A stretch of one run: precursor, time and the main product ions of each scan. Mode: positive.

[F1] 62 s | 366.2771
m/z=83.0872 | rel_int=9; m/z=88.0769 | rel_int=13; m/z=88.1138 | rel_int=25; m/z=98.9853 | rel_int=21; m/z=100.1137 | rel_int=74; m/z=155.0448 | rel_int=6; m/z=211.1099 | rel_int=11; m/z=265.1439 | rel_int=7; m/z=267.1752 | rel_int=23; m/z=279.0934 | rel_int=8; m/z=306.1585 | rel_int=4; m/z=366.2777 | rel_int=100

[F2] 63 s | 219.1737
m/z=54.9862 | rel_int=4; m/z=98.9758 | rel_int=100; m/z=149.0949 | rel_int=8; m/z=158.9943 | rel_int=13; m/z=159.0329 | rel_int=30; m/z=189.1251 | rel_int=15; m/z=219.1745 | rel_int=45

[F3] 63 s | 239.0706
m/z=85.0387 | rel_int=16; m/z=155.0451 | rel_int=100; m/z=163.0782 | rel_int=68; m/z=197.0977 | rel_int=38

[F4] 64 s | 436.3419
m/z=88.1162 | rel_int=7; m/z=89.0621 | rel_int=7; m/z=100.1153 | rel_int=14; m/z=101.0599 | rel_int=7; m/z=149.0268 | rel_int=30; m/z=160.9905 | rel_int=5; m/z=161.1311 | rel_int=9; m/z=252.1441 | rel_int=17; m/z=261.0453 | rel_int=9; m/z=335.1393 | rel_int=7; m/z=376.0650 | rel_int=7; m/z=377.1236 | rel_int=28; m/z=383.2860 | rel_int=35; m/z=390.3501 | rel_int=14; m/z=401.2964 | rel_int=100; m/z=419.3165 | rel_int=100

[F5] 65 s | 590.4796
m/z=87.0424 | rel_int=5; m/z=89.0570 | rel_int=8; m/z=100.1119 | rel_int=20; m/z=104.1085 | rel_int=11; m/z=131.0696 | rel_int=4; m/z=133.0821 | rel_int=6; m/z=146.9855 | rel_int=13; m/z=211.1118 | rel_int=5; m/z=291.2365 | rel_int=4; m/z=312.2347 | rel_int=21; m/z=385.2748 | rel_int=12; m/z=390.2692 | rel_int=10; m/z=407.2550 | rel_int=10; m/z=518.8160 | rel_int=11; m/z=530.3172 | rel_int=29; m/z=531.2432 | rel_int=100; m/z=532.2850 | rel_int=22; m/z=555.2633 | rel_int=9; m/z=572.4120 | rel_int=17; m/z=588.4290 | rel_int=12; m/z=590.4756 | rel_int=63

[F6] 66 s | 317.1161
m/z=152.9307 | rel_int=6; m/z=196.9177 | rel_int=11; m/z=256.9655 | rel_int=100; m/z=300.2142 | rel_int=18; m/z=317.1135 | rel_int=92

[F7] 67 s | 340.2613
m/z=74.0982 | rel_int=100; m/z=144.1162 | rel_int=4; m/z=151.0462 | rel_int=8; m/z=323.2752 | rel_int=18

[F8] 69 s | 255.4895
m/z=55.0579 | rel_int=96; m/z=57.0722 | rel_int=41; m/z=58.0679 | rel_int=31; m/z=59.0703 | rel_int=32; m/z=60.0826 | rel_int=100; m/z=69.0723 | rel_int=65; m/z=83.0886 | rel_int=86; m/z=84.0868 | rel_int=74; m/z=95.0867 | rel_int=40; m/z=108.0857 | rel_int=28; m/z=109.0977 | rel_int=35; m/z=126.0937 | rel_int=51; m/z=127.0880 | rel_int=40; m/z=130.1596 | rel_int=49; m/z=154.0872 | rel_int=29; m/z=168.1600 | rel_int=38; m/z=171.1050 | rel_int=46; m/z=195.1226 | rel_int=33; m/z=195.1769 | rel_int=87; m/z=213.1646 | rel_int=88; m/z=219.2132 | rel_int=41; m/z=237.1558 | rel_int=36; m/z=237.1834 | rel_int=63; m/z=238.1584 | rel_int=30

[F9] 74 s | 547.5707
m/z=256.3003 | rel_int=100; m/z=547.5684 | rel_int=39

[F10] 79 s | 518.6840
m/z=100.1132 | rel_int=22; m/z=104.1060 | rel_int=10; m/z=146.9821 | rel_int=24; m/z=171.1139 | rel_int=10; m/z=184.0688 | rel_int=8; m/z=184.0784 | rel_int=18; m/z=256.3017 | rel_int=41; m/z=263.2401 | rel_int=12; m/z=313.2707 | rel_int=27; m/z=368.2590 | rel_int=11; m/z=455.1591 | rel_int=8; m/z=455.1848 | rel_int=27; m/z=457.1924 | rel_int=25; m/z=459.2530 | rel_int=100; m/z=465.3655 | rel_int=43; m/z=482.3963 | rel_int=35; m/z=483.3299 | rel_int=17; m/z=483.4012 | rel_int=8; m/z=500.3762 | rel_int=36; m/z=501.4075 | rel_int=4

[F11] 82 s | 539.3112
m/z=104.1081 | rel_int=11; m/z=162.9455 | rel_int=2; m/z=184.0761 | rel_int=4; m/z=319.1999 | rel_int=5; m/z=319.2686 | rel_int=2; m/z=337.2717 | rel_int=3; m/z=343.2652 | rel_int=1; m/z=391.1514 | rel_int=2; m/z=391.3469 | rel_int=2; m/z=425.3277 | rel_int=2; m/z=439.1880 | rel_int=2; m/z=441.1861 | rel_int=8; m/z=455.1731 | rel_int=1; m/z=455.1997 | rel_int=2; m/z=467.3892 | rel_int=3; m/z=479.3003 | rel_int=2; m/z=499.2502 | rel_int=2; m/z=500.7761 | rel_int=3; m/z=502.2689 | rel_int=1; m/z=502.3168 | rel_int=9; m/z=503.4048 | rel_int=3; m/z=503.4179 | rel_int=2; m/z=504.4188 | rel_int=8; m/z=509.7847 | rel_int=4; m/z=521.4220 | rel_int=17; m/z=522.3999 | rel_int=1; m/z=522.4305 | rel_int=2; m/z=539.3165 | rel_int=100

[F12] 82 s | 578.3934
m/z=184.0736 | rel_int=11; m/z=502.3312 | rel_int=6; m/z=520.3405 | rel_int=100; m/z=578.3955 | rel_int=13

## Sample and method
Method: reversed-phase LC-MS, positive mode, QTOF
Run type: pooled QC
Project: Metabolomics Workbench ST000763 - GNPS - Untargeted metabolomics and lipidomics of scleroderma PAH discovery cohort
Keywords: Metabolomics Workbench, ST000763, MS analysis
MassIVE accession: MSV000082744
